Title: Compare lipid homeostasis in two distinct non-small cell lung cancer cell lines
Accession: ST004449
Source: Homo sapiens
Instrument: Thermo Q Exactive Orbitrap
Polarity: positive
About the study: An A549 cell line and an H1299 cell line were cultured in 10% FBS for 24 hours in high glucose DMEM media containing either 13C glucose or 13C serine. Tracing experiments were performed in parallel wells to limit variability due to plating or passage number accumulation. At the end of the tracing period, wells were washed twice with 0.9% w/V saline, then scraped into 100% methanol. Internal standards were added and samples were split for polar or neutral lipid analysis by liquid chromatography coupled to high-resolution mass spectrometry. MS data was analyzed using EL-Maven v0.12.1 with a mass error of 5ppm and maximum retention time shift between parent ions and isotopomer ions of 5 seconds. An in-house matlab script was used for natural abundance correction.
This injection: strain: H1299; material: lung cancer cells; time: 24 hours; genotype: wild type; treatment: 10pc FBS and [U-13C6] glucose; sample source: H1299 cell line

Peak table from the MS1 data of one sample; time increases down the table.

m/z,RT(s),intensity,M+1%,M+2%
831.680,844,9.1e5,-,-
821.616,844,9.1e5,38,-
607.391,844,8.9e5,43,-
855.649,844,7.2e5,-,-
870.601,844,6.0e5,69,-
972.735,844,4.3e5,-,-
696.649,844,4.1e5,63,-
784.653,844,3.9e5,-,-
793.590,844,3.2e5,-,-
809.666,844,1.4e6,60,97
566.551,844,8.0e5,45,-
912.648,844,7.1e5,70,85
919.671,844,5.3e5,46,-
860.670,844,4.7e5,-,-
801.551,844,4.6e5,55,-
741.603,844,3.6e5,-,-
862.675,844,3.4e5,-,-
1078.837,844,3.2e5,-,-
1116.777,845,7.4e5,76,-
1157.865,845,7.4e5,-,-
1140.809,845,5.8e5,63,-
1152.849,845,2.1e6,55,63
801.638,845,1.1e6,46,-
740.559,845,6.1e5,48,-
790.577,845,4.2e5,-,-
1146.829,846,1.1e6,59,35
1158.869,846,9.1e5,49,67
624.236,846,8.6e5,40,31
630.619,846,5.5e5,-,-
1162.882,846,4.8e5,93,97
648.629,846,3.8e5,-,-
782.569,846,3.1e6,47,-
720.554,846,2.4e6,47,12
1156.862,846,1.2e6,-,-
807.658,846,1.2e6,67,-
813.678,846,7.6e5,-,-
1156.770,846,7.0e5,65,43
805.650,846,5.9e5,-,-
806.654,846,5.6e5,-,-
1150.842,846,5.1e5,99,-
859.668,846,4.7e5,-,-
571.553,846,3.6e5,-,-
579.579,846,3.6e5,-,-
569.546,846,3.6e5,-,-
573.559,846,3.5e5,-,-
793.704,847,1.8e6,-,-
874.645,847,1.3e6,-,-
878.658,847,1.1e6,65,-
877.654,847,1.1e6,-,-
854.647,847,8.1e5,-,-
546.549,847,7.8e5,-,-
558.509,847,6.0e5,38,-
611.540,847,6.0e5,46,-
894.668,847,5.9e5,-,-
543.539,847,5.0e5,-,-
532.502,847,4.9e5,-,-
583.593,847,4.1e5,-,-
578.577,847,3.4e5,-,-
846.622,847,2.0e6,65,51
888.648,847,1.4e6,67,80
548.556,847,7.2e5,-,-
1504.111,847,4.3e5,105,-
868.605,847,3.4e5,-,-
769.624,848,3.2e6,-,-
824.617,848,2.1e6,54,-
850.634,848,1.6e6,-,-
523.472,848,1.3e6,43,-
891.658,848,1.3e6,80,81
800.557,848,9.3e5,50,-
538.522,848,7.9e5,48,-
802.576,848,7.7e5,-,-
816.589,848,7.0e5,59,-
544.543,848,6.8e5,-,-
895.672,848,6.5e5,47,-
542.536,848,6.4e5,-,-
534.509,848,6.3e5,-,-
545.546,848,5.8e5,-,-
547.553,848,5.4e5,-,-
540.529,848,4.7e5,-,-
857.657,848,4.7e5,-,-
550.563,848,4.5e5,-,-
541.532,848,4.1e5,-,-
535.512,848,4.1e5,-,-
941.673,848,3.8e5,64,97
892.864,848,3.3e5,-,-
797.619,848,2.7e6,-,-
791.699,848,1.9e6,52,-
872.637,848,1.8e6,48,-
536.516,848,7.2e5,-,-
533.506,848,4.1e5,-,-
774.627,849,1.5e6,-,-
621.592,849,8.3e5,48,-
789.667,849,7.4e5,49,-
834.668,849,5.4e5,-,-
842.605,849,3.5e5,-,-
598.604,849,9.4e5,-,-
580.594,850,1.1e6,-,-
852.639,850,7.6e5,-,-
814.641,850,5.8e5,-,-
514.286,850,3.4e5,-,-
